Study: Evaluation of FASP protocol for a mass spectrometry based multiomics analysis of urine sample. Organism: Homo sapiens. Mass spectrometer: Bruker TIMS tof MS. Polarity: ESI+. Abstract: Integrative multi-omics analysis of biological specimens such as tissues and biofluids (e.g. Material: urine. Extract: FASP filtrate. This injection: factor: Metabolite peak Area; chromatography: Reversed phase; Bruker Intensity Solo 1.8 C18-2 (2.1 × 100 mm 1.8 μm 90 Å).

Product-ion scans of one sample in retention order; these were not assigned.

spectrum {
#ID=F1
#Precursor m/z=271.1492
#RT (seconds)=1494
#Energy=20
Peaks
productMz 55.933; intensity 1.000
productMz 58.062; intensity 0.464
productMz 88.008; intensity 0.130
productMz 88.017; intensity 0.130
productMz 99.891; intensity 0.130
productMz 114.139; intensity 0.130
productMz 138.960; intensity 0.493
productMz 142.820; intensity 0.130
productMz 142.989; intensity 0.130
productMz 163.011; intensity 0.130
productMz 170.029; intensity 0.609
productMz 185.951; intensity 0.478
productMz 187.941; intensity 0.884
productMz 255.245; intensity 0.652
}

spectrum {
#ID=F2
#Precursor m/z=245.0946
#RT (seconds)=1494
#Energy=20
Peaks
productMz 43.053; intensity 1.000
productMz 107.928; intensity 0.617
productMz 119.944; intensity 0.111
productMz 145.062; intensity 0.333
productMz 169.144; intensity 0.111
productMz 175.001; intensity 0.370
productMz 245.097; intensity 0.494
}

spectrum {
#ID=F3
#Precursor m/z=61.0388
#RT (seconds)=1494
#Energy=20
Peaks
productMz 56.586; intensity 1.000
}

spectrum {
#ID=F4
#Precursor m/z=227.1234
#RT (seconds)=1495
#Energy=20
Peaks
productMz 45.035; intensity 1.000
productMz 46.590; intensity 0.173
productMz 100.439; intensity 0.173
productMz 104.476; intensity 0.173
productMz 108.636; intensity 0.173
productMz 141.467; intensity 0.173
productMz 160.909; intensity 0.923
productMz 201.342; intensity 0.173
productMz 210.603; intensity 0.173
}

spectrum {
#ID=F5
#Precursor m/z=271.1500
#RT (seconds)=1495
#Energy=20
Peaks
productMz 55.934; intensity 0.964
productMz 72.889; intensity 0.161
productMz 73.949; intensity 0.161
productMz 178.917; intensity 1.000
productMz 201.920; intensity 0.554
productMz 227.024; intensity 0.161
productMz 227.095; intensity 0.161
productMz 247.738; intensity 0.161
productMz 268.114; intensity 0.161
}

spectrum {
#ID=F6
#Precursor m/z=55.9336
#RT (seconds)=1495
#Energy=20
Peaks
productMz 51.364; intensity 0.158
productMz 52.244; intensity 0.158
productMz 55.934; intensity 1.000
}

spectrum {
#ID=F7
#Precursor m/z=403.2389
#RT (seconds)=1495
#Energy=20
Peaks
productMz 55.933; intensity 0.956
productMz 70.034; intensity 0.200
productMz 110.951; intensity 0.867
productMz 137.860; intensity 0.200
productMz 180.096; intensity 0.200
productMz 203.255; intensity 0.200
productMz 204.764; intensity 0.200
productMz 216.964; intensity 0.200
productMz 236.845; intensity 0.689
productMz 256.971; intensity 0.200
productMz 321.692; intensity 0.200
productMz 344.362; intensity 0.200
productMz 355.108; intensity 0.200
productMz 403.242; intensity 1.000
}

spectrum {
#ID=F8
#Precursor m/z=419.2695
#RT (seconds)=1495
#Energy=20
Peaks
productMz 49.908; intensity 0.099
productMz 105.129; intensity 0.099
productMz 114.900; intensity 0.099
productMz 120.907; intensity 0.099
productMz 125.055; intensity 0.099
productMz 139.871; intensity 0.099
productMz 153.147; intensity 0.099
productMz 161.961; intensity 0.099
productMz 204.256; intensity 0.099
productMz 206.229; intensity 0.099
productMz 213.111; intensity 0.099
productMz 220.992; intensity 0.099
productMz 361.877; intensity 0.275
productMz 419.271; intensity 1.000
}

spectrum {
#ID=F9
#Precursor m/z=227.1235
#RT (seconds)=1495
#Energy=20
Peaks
productMz 43.054; intensity 1.000
productMz 61.980; intensity 0.127
productMz 80.884; intensity 0.127
productMz 117.121; intensity 0.127
productMz 123.943; intensity 0.465
productMz 140.009; intensity 0.127
productMz 165.925; intensity 0.127
}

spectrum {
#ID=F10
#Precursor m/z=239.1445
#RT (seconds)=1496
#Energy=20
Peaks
productMz 45.033; intensity 1.000
productMz 46.622; intensity 0.031
productMz 47.184; intensity 0.031
productMz 67.839; intensity 0.031
productMz 79.093; intensity 0.031
productMz 101.399; intensity 0.031
productMz 105.142; intensity 0.031
productMz 108.833; intensity 0.031
productMz 109.941; intensity 0.031
productMz 120.952; intensity 0.143
productMz 135.044; intensity 0.031
productMz 135.373; intensity 0.031
productMz 176.871; intensity 0.031
productMz 181.360; intensity 0.031
}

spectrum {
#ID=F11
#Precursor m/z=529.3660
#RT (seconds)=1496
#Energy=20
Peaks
productMz 45.032; intensity 0.597
productMz 91.051; intensity 0.947
productMz 107.933; intensity 0.158
productMz 123.129; intensity 0.158
productMz 168.947; intensity 0.158
productMz 197.772; intensity 0.158
productMz 211.000; intensity 0.158
productMz 240.981; intensity 0.772
productMz 245.155; intensity 0.158
productMz 250.954; intensity 0.158
productMz 253.841; intensity 0.474
productMz 316.826; intensity 1.000
productMz 335.256; intensity 0.562
productMz 361.747; intensity 0.333
}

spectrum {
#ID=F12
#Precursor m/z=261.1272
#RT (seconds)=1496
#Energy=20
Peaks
productMz 46.198; intensity 0.167
productMz 49.412; intensity 0.167
productMz 56.942; intensity 1.000
productMz 76.168; intensity 0.167
productMz 110.680; intensity 0.167
productMz 128.377; intensity 0.167
productMz 147.745; intensity 0.167
productMz 151.518; intensity 0.167
productMz 165.240; intensity 0.167
productMz 233.410; intensity 0.167
productMz 261.125; intensity 1.000
}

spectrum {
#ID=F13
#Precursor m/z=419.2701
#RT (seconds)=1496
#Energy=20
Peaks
productMz 99.861; intensity 0.079
productMz 103.960; intensity 0.079
productMz 110.152; intensity 0.079
productMz 133.064; intensity 0.368
productMz 192.782; intensity 0.079
productMz 196.073; intensity 0.079
productMz 267.872; intensity 0.079
productMz 285.247; intensity 0.079
productMz 341.861; intensity 0.254
productMz 345.263; intensity 0.140
productMz 346.261; intensity 0.079
productMz 350.079; intensity 0.079
productMz 363.306; intensity 0.079
productMz 419.269; intensity 1.000
}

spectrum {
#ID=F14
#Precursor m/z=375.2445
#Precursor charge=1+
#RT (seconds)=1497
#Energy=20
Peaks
productMz 102.071; intensity 0.017
productMz 137.934; intensity 0.017
productMz 151.065; intensity 0.017
productMz 211.773; intensity 0.017
productMz 257.912; intensity 0.063
productMz 263.298; intensity 0.017
productMz 307.159; intensity 0.017
productMz 312.298; intensity 0.069
productMz 313.889; intensity 0.017
productMz 314.262; intensity 0.017
productMz 317.142; intensity 0.017
productMz 318.186; intensity 0.017
productMz 327.039; intensity 0.017
productMz 375.245; intensity 1.000
}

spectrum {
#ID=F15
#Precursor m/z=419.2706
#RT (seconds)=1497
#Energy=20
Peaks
productMz 68.021; intensity 0.384
productMz 78.031; intensity 0.065
productMz 87.961; intensity 0.065
productMz 131.873; intensity 0.065
productMz 170.939; intensity 0.065
productMz 171.060; intensity 0.217
productMz 175.186; intensity 0.065
productMz 201.898; intensity 0.065
productMz 246.123; intensity 0.065
productMz 251.119; intensity 0.065
productMz 261.215; intensity 0.384
productMz 279.953; intensity 0.094
productMz 369.433; intensity 0.268
productMz 419.272; intensity 1.000
}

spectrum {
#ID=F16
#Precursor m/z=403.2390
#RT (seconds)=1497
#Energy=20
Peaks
productMz 46.063; intensity 1.000
productMz 107.962; intensity 0.116
productMz 116.968; intensity 0.105
productMz 122.069; intensity 0.105
productMz 155.982; intensity 0.360
productMz 158.115; intensity 0.105
productMz 173.861; intensity 0.372
productMz 177.005; intensity 0.105
productMz 194.957; intensity 0.105
productMz 229.812; intensity 0.116
productMz 234.275; intensity 0.105
productMz 256.824; intensity 0.105
productMz 264.094; intensity 0.105
productMz 403.241; intensity 0.930
}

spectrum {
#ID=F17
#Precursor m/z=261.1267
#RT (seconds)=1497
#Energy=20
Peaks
productMz 79.066; intensity 0.101
productMz 94.873; intensity 0.101
productMz 99.888; intensity 0.101
productMz 127.010; intensity 0.101
productMz 130.979; intensity 1.000
productMz 144.958; intensity 0.101
productMz 180.168; intensity 0.101
productMz 209.810; intensity 0.101
productMz 226.768; intensity 0.112
productMz 261.126; intensity 0.921
}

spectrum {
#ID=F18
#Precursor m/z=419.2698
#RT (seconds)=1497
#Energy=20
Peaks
productMz 59.999; intensity 0.122
productMz 77.942; intensity 0.122
productMz 210.758; intensity 0.122
productMz 216.779; intensity 0.122
productMz 258.143; intensity 0.122
productMz 271.336; intensity 0.122
productMz 285.868; intensity 0.122
productMz 287.875; intensity 0.122
productMz 315.015; intensity 0.473
productMz 322.891; intensity 0.122
productMz 330.733; intensity 0.122
productMz 341.299; intensity 0.487
productMz 357.767; intensity 0.122
productMz 419.271; intensity 1.000
}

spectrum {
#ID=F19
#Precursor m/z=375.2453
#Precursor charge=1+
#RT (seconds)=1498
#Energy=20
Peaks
productMz 71.085; intensity 0.070
productMz 102.007; intensity 0.017
productMz 127.975; intensity 0.017
productMz 132.861; intensity 0.017
productMz 176.119; intensity 0.017
productMz 202.157; intensity 0.017
productMz 209.219; intensity 0.017
productMz 235.939; intensity 0.021
productMz 238.242; intensity 0.017
productMz 258.055; intensity 0.017
productMz 260.251; intensity 0.017
productMz 268.099; intensity 0.017
productMz 305.750; intensity 0.017
productMz 375.244; intensity 1.000
}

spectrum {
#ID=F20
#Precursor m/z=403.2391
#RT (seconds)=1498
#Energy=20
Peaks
productMz 40.950; intensity 0.099
productMz 62.054; intensity 0.099
productMz 63.930; intensity 0.099
productMz 72.998; intensity 0.099
productMz 78.961; intensity 0.099
productMz 114.976; intensity 0.780
productMz 173.201; intensity 0.099
productMz 216.014; intensity 0.099
productMz 314.006; intensity 0.099
productMz 362.853; intensity 0.330
productMz 397.809; intensity 0.099
productMz 403.239; intensity 1.000
}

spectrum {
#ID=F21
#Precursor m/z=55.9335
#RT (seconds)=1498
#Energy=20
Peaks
productMz 54.052; intensity 0.083
productMz 55.934; intensity 1.000
}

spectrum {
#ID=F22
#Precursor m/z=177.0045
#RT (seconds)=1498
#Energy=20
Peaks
productMz 40.168; intensity 0.148
productMz 43.867; intensity 0.148
productMz 46.384; intensity 0.148
productMz 54.832; intensity 0.148
productMz 55.081; intensity 0.148
productMz 56.947; intensity 0.410
productMz 58.064; intensity 0.967
productMz 78.997; intensity 1.000
productMz 89.781; intensity 0.148
productMz 112.823; intensity 0.148
productMz 120.893; intensity 0.148
productMz 159.832; intensity 0.148
productMz 174.182; intensity 0.148
}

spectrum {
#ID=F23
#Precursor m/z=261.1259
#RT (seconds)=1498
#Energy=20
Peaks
productMz 61.039; intensity 1.000
productMz 88.907; intensity 0.127
productMz 187.996; intensity 0.549
productMz 241.802; intensity 0.127
productMz 261.126; intensity 0.930
}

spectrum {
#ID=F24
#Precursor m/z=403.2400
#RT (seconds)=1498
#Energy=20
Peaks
productMz 79.945; intensity 0.057
productMz 109.085; intensity 0.057
productMz 142.171; intensity 0.057
productMz 171.167; intensity 0.057
productMz 225.997; intensity 0.209
productMz 235.895; intensity 0.057
productMz 298.082; intensity 0.057
productMz 345.200; intensity 0.272
productMz 364.883; intensity 0.057
productMz 376.339; intensity 0.057
productMz 396.337; intensity 0.057
productMz 403.238; intensity 1.000
}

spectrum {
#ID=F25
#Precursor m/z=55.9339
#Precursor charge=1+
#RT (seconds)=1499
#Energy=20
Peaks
productMz 46.452; intensity 0.158
productMz 55.933; intensity 1.000
}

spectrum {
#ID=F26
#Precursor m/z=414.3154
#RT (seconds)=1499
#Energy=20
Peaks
productMz 43.057; intensity 0.362
productMz 45.033; intensity 0.888
productMz 93.069; intensity 0.362
productMz 121.063; intensity 1.000
productMz 122.126; intensity 0.078
productMz 137.878; intensity 0.078
productMz 159.038; intensity 0.078
productMz 160.910; intensity 0.078
productMz 161.098; intensity 0.078
productMz 165.088; intensity 0.284
productMz 202.893; intensity 0.078
productMz 303.189; intensity 0.284
productMz 321.207; intensity 0.267
productMz 340.073; intensity 0.284
}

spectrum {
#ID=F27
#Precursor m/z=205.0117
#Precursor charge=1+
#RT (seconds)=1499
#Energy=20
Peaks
productMz 49.068; intensity 0.205
productMz 68.961; intensity 1.000
productMz 68.970; intensity 0.273
productMz 71.037; intensity 0.205
productMz 87.020; intensity 0.205
productMz 147.013; intensity 0.205
productMz 164.116; intensity 0.205
productMz 165.126; intensity 0.205
productMz 181.120; intensity 0.205
productMz 190.988; intensity 0.205
productMz 198.002; intensity 0.205
}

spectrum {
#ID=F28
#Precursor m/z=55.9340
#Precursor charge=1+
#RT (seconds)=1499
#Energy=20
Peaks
productMz 40.277; intensity 1.000
productMz 42.871; intensity 1.000
productMz 44.527; intensity 1.000
}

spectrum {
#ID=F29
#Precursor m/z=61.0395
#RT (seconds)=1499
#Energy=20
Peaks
productMz 52.727; intensity 1.000
}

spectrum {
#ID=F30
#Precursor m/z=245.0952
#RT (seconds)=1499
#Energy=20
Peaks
productMz 41.037; intensity 0.767
productMz 44.013; intensity 0.400
productMz 81.958; intensity 0.667
productMz 128.062; intensity 1.000
productMz 139.866; intensity 0.150
productMz 163.151; intensity 0.517
productMz 190.090; intensity 0.150
}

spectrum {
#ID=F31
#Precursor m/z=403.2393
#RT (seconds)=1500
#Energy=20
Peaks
productMz 53.960; intensity 0.150
productMz 71.927; intensity 0.150
productMz 98.031; intensity 0.150
productMz 169.878; intensity 0.150
productMz 177.205; intensity 0.150
productMz 211.892; intensity 0.150
productMz 213.168; intensity 0.150
productMz 259.002; intensity 0.417
productMz 262.864; intensity 0.150
productMz 269.846; intensity 0.583
productMz 291.798; intensity 1.000
productMz 331.849; intensity 0.150
productMz 345.238; intensity 0.200
productMz 403.245; intensity 0.750
}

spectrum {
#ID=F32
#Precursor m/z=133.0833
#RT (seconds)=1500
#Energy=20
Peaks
productMz 64.695; intensity 1.000
productMz 68.597; intensity 0.900
productMz 81.527; intensity 0.900
productMz 82.389; intensity 0.900
productMz 94.350; intensity 0.900
productMz 102.681; intensity 0.900
productMz 109.766; intensity 0.900
productMz 112.710; intensity 0.900
productMz 117.465; intensity 0.900
}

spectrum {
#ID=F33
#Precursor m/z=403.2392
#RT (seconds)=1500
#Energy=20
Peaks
productMz 136.959; intensity 0.750
productMz 185.878; intensity 0.604
productMz 205.958; intensity 0.188
productMz 219.895; intensity 1.000
productMz 287.798; intensity 0.854
productMz 288.863; intensity 0.188
productMz 305.042; intensity 0.188
productMz 324.084; intensity 0.188
productMz 403.241; intensity 0.958
}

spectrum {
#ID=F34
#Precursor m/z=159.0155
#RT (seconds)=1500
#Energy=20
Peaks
productMz 56.942; intensity 0.505
productMz 59.048; intensity 1.000
productMz 66.051; intensity 0.099
productMz 70.957; intensity 0.352
productMz 115.889; intensity 0.099
}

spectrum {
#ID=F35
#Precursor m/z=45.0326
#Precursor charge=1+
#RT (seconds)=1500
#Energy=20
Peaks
productMz 45.103; intensity 1.000
}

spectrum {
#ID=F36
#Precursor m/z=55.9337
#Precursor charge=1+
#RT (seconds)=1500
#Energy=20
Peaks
productMz 55.933; intensity 1.000
}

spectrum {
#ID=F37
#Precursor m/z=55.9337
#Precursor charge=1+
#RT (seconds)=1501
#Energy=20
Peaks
productMz 44.461; intensity 1.000
productMz 45.946; intensity 1.000
}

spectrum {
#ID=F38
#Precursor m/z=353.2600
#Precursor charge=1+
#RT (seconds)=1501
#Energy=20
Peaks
productMz 45.004; intensity 0.192
productMz 50.908; intensity 0.192
productMz 53.002; intensity 1.000
productMz 54.894; intensity 0.192
productMz 68.064; intensity 0.192
productMz 173.956; intensity 0.213
productMz 177.881; intensity 0.255
productMz 177.913; intensity 0.468
productMz 188.200; intensity 0.192
productMz 210.115; intensity 0.553
productMz 213.882; intensity 0.745
productMz 222.017; intensity 0.724
productMz 256.896; intensity 0.702
productMz 276.904; intensity 0.724
}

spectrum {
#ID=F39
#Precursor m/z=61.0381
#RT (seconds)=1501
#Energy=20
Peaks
productMz 42.536; intensity 0.273
productMz 43.984; intensity 1.000
productMz 47.287; intensity 0.273
productMz 54.284; intensity 0.273
}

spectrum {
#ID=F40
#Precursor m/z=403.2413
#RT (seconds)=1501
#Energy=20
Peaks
productMz 80.069; intensity 0.094
productMz 111.100; intensity 0.094
productMz 125.090; intensity 0.094
productMz 142.969; intensity 0.417
productMz 184.018; intensity 0.302
productMz 192.045; intensity 0.094
productMz 269.124; intensity 0.094
productMz 310.153; intensity 0.219
productMz 320.163; intensity 0.094
productMz 331.786; intensity 0.094
productMz 334.376; intensity 0.094
productMz 335.276; intensity 0.094
productMz 338.785; intensity 0.094
productMz 403.241; intensity 1.000
}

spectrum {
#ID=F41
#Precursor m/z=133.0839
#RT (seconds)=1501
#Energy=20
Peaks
productMz 43.986; intensity 1.000
productMz 52.144; intensity 0.138
productMz 59.506; intensity 0.138
productMz 60.334; intensity 0.138
productMz 65.659; intensity 0.138
productMz 71.952; intensity 0.692
productMz 72.601; intensity 0.138
productMz 74.466; intensity 0.138
productMz 78.201; intensity 0.138
productMz 86.689; intensity 0.138
productMz 87.570; intensity 0.138
productMz 101.855; intensity 0.138
productMz 109.169; intensity 0.138
}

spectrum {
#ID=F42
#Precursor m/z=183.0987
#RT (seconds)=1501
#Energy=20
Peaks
productMz 43.019; intensity 1.000
productMz 117.151; intensity 0.105
productMz 130.919; intensity 0.105
productMz 139.133; intensity 0.105
productMz 163.039; intensity 0.651
productMz 181.042; intensity 0.105
}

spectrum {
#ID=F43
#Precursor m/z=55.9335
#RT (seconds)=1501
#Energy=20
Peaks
productMz 42.602; intensity 0.150
productMz 43.460; intensity 0.150
productMz 50.953; intensity 0.150
productMz 55.933; intensity 1.000
}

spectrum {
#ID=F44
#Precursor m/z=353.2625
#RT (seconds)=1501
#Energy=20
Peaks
productMz 42.059; intensity 0.170
productMz 61.039; intensity 1.000
productMz 74.033; intensity 0.170
productMz 95.966; intensity 0.170
productMz 159.844; intensity 0.170
productMz 164.922; intensity 0.528
productMz 172.022; intensity 0.170
productMz 191.805; intensity 0.170
productMz 203.909; intensity 0.736
productMz 216.071; intensity 0.170
productMz 218.941; intensity 0.717
productMz 267.811; intensity 0.170
productMz 268.885; intensity 0.812
productMz 294.883; intensity 0.981
}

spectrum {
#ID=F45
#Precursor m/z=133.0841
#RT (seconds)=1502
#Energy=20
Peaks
productMz 41.818; intensity 0.173
productMz 44.553; intensity 0.173
productMz 46.746; intensity 0.173
productMz 48.167; intensity 0.173
productMz 54.946; intensity 1.000
productMz 75.457; intensity 0.173
productMz 114.294; intensity 0.173
productMz 119.020; intensity 0.173
productMz 125.783; intensity 0.173
}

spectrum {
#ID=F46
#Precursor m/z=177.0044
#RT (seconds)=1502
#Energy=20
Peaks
productMz 62.027; intensity 1.000
productMz 65.988; intensity 1.000
productMz 99.043; intensity 1.000
productMz 107.019; intensity 1.000
productMz 108.941; intensity 1.000
}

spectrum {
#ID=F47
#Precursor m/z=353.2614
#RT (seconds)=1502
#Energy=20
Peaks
productMz 45.032; intensity 1.000
productMz 55.915; intensity 0.231
productMz 59.045; intensity 0.231
productMz 136.123; intensity 0.231
productMz 181.182; intensity 0.231
productMz 185.102; intensity 0.231
productMz 201.242; intensity 0.231
productMz 224.120; intensity 0.231
productMz 231.900; intensity 0.692
productMz 236.107; intensity 0.231
productMz 287.044; intensity 0.231
productMz 322.287; intensity 0.231
productMz 333.736; intensity 0.231
productMz 353.260; intensity 0.820
}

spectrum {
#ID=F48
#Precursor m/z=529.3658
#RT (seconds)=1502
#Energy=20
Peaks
productMz 45.033; intensity 0.379
productMz 82.945; intensity 0.409
productMz 87.867; intensity 0.136
productMz 112.130; intensity 0.136
productMz 144.932; intensity 0.136
productMz 182.806; intensity 0.136
productMz 209.112; intensity 1.000
productMz 253.137; intensity 0.439
productMz 274.243; intensity 0.136
productMz 322.202; intensity 0.455
productMz 328.679; intensity 0.136
productMz 414.889; intensity 0.530
productMz 433.899; intensity 0.606
productMz 441.324; intensity 0.576
}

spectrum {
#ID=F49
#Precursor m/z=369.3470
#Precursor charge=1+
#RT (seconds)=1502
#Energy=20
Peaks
productMz 43.054; intensity 1.000
productMz 67.053; intensity 0.688
productMz 72.087; intensity 0.833
productMz 121.061; intensity 0.312
productMz 137.132; intensity 0.708
productMz 142.940; intensity 0.812
productMz 147.118; intensity 0.854
productMz 150.933; intensity 0.729
productMz 157.136; intensity 0.688
productMz 165.088; intensity 0.521
productMz 178.994; intensity 0.854
productMz 227.124; intensity 0.750
productMz 290.994; intensity 0.333
productMz 303.859; intensity 0.625
}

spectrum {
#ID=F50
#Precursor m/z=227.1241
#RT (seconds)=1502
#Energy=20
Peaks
productMz 45.032; intensity 1.000
productMz 53.038; intensity 0.557
productMz 94.955; intensity 0.129
productMz 132.977; intensity 0.129
productMz 146.879; intensity 0.129
productMz 162.906; intensity 0.129
productMz 169.011; intensity 0.471
productMz 182.177; intensity 0.129
productMz 201.128; intensity 0.129
productMz 202.949; intensity 0.757
}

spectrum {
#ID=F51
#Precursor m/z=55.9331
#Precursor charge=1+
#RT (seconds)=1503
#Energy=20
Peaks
productMz 48.427; intensity 0.076
productMz 55.934; intensity 1.000
}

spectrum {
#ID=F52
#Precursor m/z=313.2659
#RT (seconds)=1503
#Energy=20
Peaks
productMz 73.027; intensity 1.000
productMz 93.019; intensity 0.660
productMz 98.105; intensity 0.180
productMz 129.116; intensity 0.180
productMz 159.013; intensity 0.340
productMz 221.876; intensity 0.180
productMz 286.898; intensity 0.180
}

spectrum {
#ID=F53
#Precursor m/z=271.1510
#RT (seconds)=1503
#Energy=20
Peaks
productMz 77.038; intensity 0.141
productMz 82.030; intensity 0.141
productMz 83.020; intensity 0.656
productMz 85.901; intensity 0.141
productMz 86.094; intensity 1.000
productMz 121.064; intensity 0.531
productMz 168.951; intensity 0.625
productMz 185.943; intensity 0.328
productMz 248.952; intensity 0.141
productMz 254.756; intensity 0.141
productMz 261.020; intensity 0.453
productMz 265.147; intensity 0.750
}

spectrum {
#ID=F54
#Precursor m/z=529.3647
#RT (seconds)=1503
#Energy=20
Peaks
productMz 41.967; intensity 0.180
productMz 61.058; intensity 0.180
productMz 97.090; intensity 0.180
productMz 126.896; intensity 0.180
productMz 133.035; intensity 0.180
productMz 133.084; intensity 1.000
productMz 190.224; intensity 0.180
productMz 199.047; intensity 0.180
productMz 247.204; intensity 0.780
productMz 316.182; intensity 0.560
productMz 359.201; intensity 0.640
productMz 403.224; intensity 0.660
productMz 419.852; intensity 0.520
productMz 429.850; intensity 0.660
}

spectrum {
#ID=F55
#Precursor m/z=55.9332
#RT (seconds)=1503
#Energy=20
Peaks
productMz 47.842; intensity 0.078
productMz 55.933; intensity 1.000
}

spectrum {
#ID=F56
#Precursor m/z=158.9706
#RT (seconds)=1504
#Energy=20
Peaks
productMz 43.018; intensity 0.301
productMz 55.934; intensity 0.366
productMz 56.942; intensity 1.000
productMz 88.969; intensity 0.222
productMz 109.974; intensity 0.059
}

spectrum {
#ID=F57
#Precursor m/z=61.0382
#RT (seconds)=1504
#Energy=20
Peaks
productMz 43.466; intensity 1.000
productMz 52.472; intensity 1.000
}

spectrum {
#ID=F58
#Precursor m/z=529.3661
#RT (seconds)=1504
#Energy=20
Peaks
productMz 46.041; intensity 1.000
productMz 90.937; intensity 0.125
productMz 133.894; intensity 0.125
productMz 138.126; intensity 0.125
productMz 156.806; intensity 0.125
productMz 194.939; intensity 0.125
productMz 195.937; intensity 0.125
productMz 221.114; intensity 0.125
productMz 291.227; intensity 0.264
productMz 323.222; intensity 0.625
productMz 342.946; intensity 0.444
productMz 350.805; intensity 0.222
productMz 433.963; intensity 0.347
productMz 452.899; intensity 0.444
}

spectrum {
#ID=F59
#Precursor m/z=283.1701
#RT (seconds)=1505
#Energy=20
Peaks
productMz 45.032; intensity 0.627
productMz 57.069; intensity 1.000
productMz 64.001; intensity 0.067
productMz 71.084; intensity 0.597
productMz 132.799; intensity 0.067
productMz 182.268; intensity 0.134
productMz 214.080; intensity 0.067
productMz 215.575; intensity 0.067
productMz 217.904; intensity 0.276
productMz 223.075; intensity 0.291
productMz 223.992; intensity 0.231
productMz 233.276; intensity 0.067
productMz 265.286; intensity 0.067
}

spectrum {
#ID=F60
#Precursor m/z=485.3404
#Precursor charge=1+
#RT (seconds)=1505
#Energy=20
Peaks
productMz 45.032; intensity 0.508
productMz 77.082; intensity 0.074
productMz 81.073; intensity 0.074
productMz 107.930; intensity 0.328
productMz 133.083; intensity 1.000
productMz 165.086; intensity 0.320
productMz 208.955; intensity 0.074
productMz 214.775; intensity 0.074
productMz 218.938; intensity 0.312
productMz 258.778; intensity 0.180
productMz 292.227; intensity 0.098
productMz 325.790; intensity 0.320
productMz 351.924; intensity 0.131
productMz 379.036; intensity 0.385
}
